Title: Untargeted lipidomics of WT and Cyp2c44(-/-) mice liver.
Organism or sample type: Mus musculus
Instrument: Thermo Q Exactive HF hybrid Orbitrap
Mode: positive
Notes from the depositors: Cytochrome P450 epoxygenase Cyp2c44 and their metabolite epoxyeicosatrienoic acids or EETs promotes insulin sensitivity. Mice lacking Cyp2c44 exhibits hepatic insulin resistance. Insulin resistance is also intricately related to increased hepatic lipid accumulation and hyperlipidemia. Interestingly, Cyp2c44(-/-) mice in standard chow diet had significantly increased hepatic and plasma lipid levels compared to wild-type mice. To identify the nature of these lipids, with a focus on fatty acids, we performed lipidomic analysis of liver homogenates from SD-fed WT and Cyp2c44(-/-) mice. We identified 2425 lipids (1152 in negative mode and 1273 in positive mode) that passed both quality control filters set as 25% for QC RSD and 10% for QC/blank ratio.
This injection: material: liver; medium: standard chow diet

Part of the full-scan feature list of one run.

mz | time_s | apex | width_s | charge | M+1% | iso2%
240.1591 | 2 | 1.2e6 | 35 | - | - | -
221.1395 | 4 | 4.8e6 | 23 | - | - | -
205.1584 | 6 | 5.9e6 | 35 | - | - | -
242.1748 | 6 | 2.5e6 | 35 | - | - | -
253.1432 | 6 | 1.3e6 | 36 | - | - | -
269.1745 | 6 | 8.9e5 | 44 | - | - | -
255.1589 | 12 | 1.2e6 | 60 | - | - | -
243.1224 | 13 | 9.0e5 | 35 | - | - | -
231.1741 | 14 | 6.5e6 | 33 | - | - | -
213.1634 | 14 | 3.7e6 | 33 | - | - | -
227.2003 | 18 | 1.9e6 | 35 | - | - | -
241.1431 | 19 | 1.7e6 | 35 | - | - | -
324.2893 | 20 | 2.5e6 | 33 | - | - | -
249.2210 | 24 | 1.0e6 | 33 | - | - | -
279.2316 | 26 | 8.2e6 | 35 | 1 | 18 | -
211.1689 | 26 | 2.8e6 | 35 | - | - | -
245.2261 | 26 | 2.4e6 | 33 | - | - | -
225.1846 | 26 | 2.3e6 | 35 | - | - | -
231.1161 | 26 | 1.6e6 | 33 | - | - | -
310.2372 | 26 | 1.4e6 | 24 | - | - | -
249.1846 | 26 | 1.1e6 | 33 | - | - | -
233.1897 | 26 | 1.1e6 | 33 | - | - | -
265.2523 | 27 | 8.0e6 | 32 | 1 | 22 | -
205.1220 | 27 | 3.8e6 | 35 | - | - | -
317.3047 | 27 | 2.3e6 | 29 | 1 | 20 | -
247.1688 | 27 | 2.0e6 | 35 | - | - | -
256.2632 | 27 | 1.8e6 | 35 | - | - | -
245.1897 | 27 | 1.1e6 | 33 | - | - | -
285.2782 | 28 | 5.5e6 | 32 | 1 | 22 | -
213.1845 | 28 | 1.9e6 | 33 | - | - | -
219.2105 | 28 | 1.3e6 | 32 | - | - | -
302.3050 | 28 | 9.3e5 | 30 | - | - | -
225.1482 | 28 | 9.2e6 | 35 | - | - | -
264.2399 | 28 | 2.9e6 | 32 | - | - | -
223.1690 | 28 | 2.6e6 | 35 | - | - | -
274.2737 | 28 | 2.2e6 | 29 | 1 | 19 | -
312.2528 | 28 | 1.5e6 | 27 | - | - | -
311.2213 | 28 | 1.4e6 | 35 | - | - | -
247.2418 | 28 | 1.3e6 | 32 | - | - | -
283.1538 | 28 | 9.8e5 | 44 | - | - | -
221.1533 | 29 | 5.2e6 | 35 | - | - | -
209.1169 | 29 | 3.0e6 | 35 | - | - | -
299.2934 | 29 | 2.5e6 | 32 | - | - | -
237.1483 | 29 | 2.3e6 | 35 | - | - | -
221.1170 | 29 | 2.2e6 | 35 | - | - | -
265.1795 | 29 | 2.0e6 | 35 | - | - | -
249.1482 | 29 | 1.8e6 | 35 | - | - | -
238.2163 | 29 | 1.7e6 | 33 | - | - | -
241.2158 | 29 | 1.6e6 | 35 | - | - | -
343.3202 | 29 | 1.5e6 | 30 | 1 | 23 | -
285.2058 | 29 | 1.4e6 | 31 | - | - | -
251.2003 | 29 | 1.1e6 | 35 | - | - | -
419.3513 | 29 | 1.0e6 | 24 | 1 | 29 | -
219.1741 | 30 | 9.3e6 | 35 | - | - | -
223.1326 | 30 | 7.2e6 | 35 | - | - | -
211.1325 | 30 | 6.9e6 | 35 | - | - | -
259.2053 | 30 | 5.2e6 | 35 | 1 | 21 | -
235.1690 | 30 | 5.0e6 | 35 | - | - | -
237.2210 | 30 | 4.2e6 | 32 | - | - | -
272.2582 | 30 | 3.8e6 | 33 | 1 | 18 | -
269.2109 | 30 | 3.3e6 | 33 | 1 | 20 | -
271.2264 | 30 | 2.9e6 | 35 | - | - | -
271.2628 | 30 | 2.6e6 | 33 | - | - | -
217.1584 | 30 | 2.2e6 | 35 | - | - | -
236.2007 | 30 | 2.1e6 | 33 | - | - | -
267.2679 | 30 | 1.7e6 | 32 | - | - | -
245.1533 | 30 | 1.6e6 | 33 | - | - | -
267.1951 | 30 | 1.3e6 | 33 | - | - | -
229.2160 | 30 | 1.3e6 | 28 | - | - | -
231.2105 | 30 | 1.2e6 | 33 | - | - | -
253.1796 | 30 | 1.1e6 | 35 | - | - | -
265.1431 | 30 | 9.6e5 | 35 | - | - | -
273.1844 | 30 | 9.5e5 | 33 | - | - | -
267.2315 | 30 | 8.9e5 | 35 | - | - | -
221.1897 | 31 | 7.2e6 | 33 | - | - | -
241.1947 | 31 | 3.8e6 | 33 | - | - | -
237.1847 | 31 | 3.3e6 | 35 | - | - | -
256.2348 | 31 | 3.1e6 | 32 | - | - | -
253.2159 | 31 | 2.6e6 | 35 | - | - | -
227.1275 | 31 | 2.3e6 | 35 | - | - | -
251.1639 | 31 | 2.3e6 | 35 | - | - | -
233.1534 | 31 | 2.3e6 | 35 | - | - | -
239.1639 | 31 | 1.9e6 | 35 | - | - | -
269.2471 | 31 | 1.9e6 | 35 | 1 | 24 | -
239.1277 | 31 | 1.7e6 | 35 | - | - | -
246.1697 | 31 | 1.6e6 | 35 | - | - | -
239.2003 | 31 | 1.5e6 | 35 | - | - | -
235.1326 | 31 | 1.2e6 | 35 | - | - | -
277.2160 | 31 | 1.2e6 | 35 | - | - | -
241.1797 | 33 | 9.8e5 | 35 | - | - | -
293.2108 | 33 | 9.1e5 | 35 | - | - | -
638.5727 | 35 | 9.2e5 | 8 | 1 | 44 | -
318.1914 | 36 | 3.5e6 | 41 | - | - | -
334.1862 | 36 | 3.5e6 | 31 | - | - | -
304.1757 | 36 | 1.8e6 | 41 | - | - | -
288.1808 | 36 | 1.7e6 | 41 | - | - | -
274.1651 | 36 | 1.6e6 | 42 | 1 | 12 | -
262.1651 | 36 | 1.4e6 | 35 | - | - | -
302.1965 | 36 | 1.2e6 | 42 | - | - | -
634.5410 | 36 | 1.1e6 | 58 | 1 | 42 | -
